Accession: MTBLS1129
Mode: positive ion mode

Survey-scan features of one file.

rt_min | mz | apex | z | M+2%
0.35 | 157.108 | 5.4e3 | - | -
0.35 | 246.180 | 5.3e3 | - | -
0.35 | 468.891 | 5.1e3 | - | -
0.35 | 334.957 | 4.7e3 | - | -
0.35 | 305.920 | 4.3e3 | - | -
0.35 | 527.891 | 4.1e3 | - | -
0.35 | 346.210 | 4.1e3 | - | -
0.35 | 679.008 | 3.7e3 | - | -
0.35 | 626.957 | 3.2e3 | - | -
0.35 | 499.927 | 3.1e3 | - | -
0.35 | 257.673 | 2.8e3 | - | -
0.36 | 414.006 | 1.7e4 | - | -
0.36 | 435.991 | 1.5e4 | - | -
0.36 | 539.027 | 1.4e4 | - | -
0.36 | 773.086 | 1.1e4 | - | -
0.36 | 811.044 | 9.8e3 | - | -
0.36 | 473.947 | 7.9e3 | - | -
0.36 | 457.975 | 7.9e3 | - | -
0.36 | 483.949 | 7.8e3 | - | -
0.36 | 523.056 | 7.7e3 | - | -
0.36 | 467.977 | 7.1e3 | - | -
0.36 | 398.035 | 7.1e3 | - | -
0.36 | 288.986 | 6.7e3 | - | -
0.36 | 420.020 | 6.7e3 | - | -
0.36 | 331.072 | 6.6e3 | - | -
0.36 | 163.972 | 4.9e3 | - | -
0.36 | 331.201 | 4.6e3 | - | -
0.36 | 630.949 | 4.4e3 | - | -
0.36 | 592.994 | 4.4e3 | - | -
0.36 | 347.039 | 4.2e3 | - | -
0.36 | 833.027 | 4.1e3 | - | -
0.36 | 472.053 | 4.1e3 | - | -
0.36 | 86.096 | 3.7e3 | - | -
0.36 | 305.003 | 3.7e3 | - | -
0.36 | 389.130 | 3.6e3 | - | -
0.36 | 326.034 | 3.5e3 | - | -
0.36 | 333.183 | 3.4e3 | - | -
0.36 | 301.189 | 3.3e3 | - | -
0.36 | 494.036 | 3.0e3 | - | -
0.36 | 608.964 | 3.0e3 | - | -
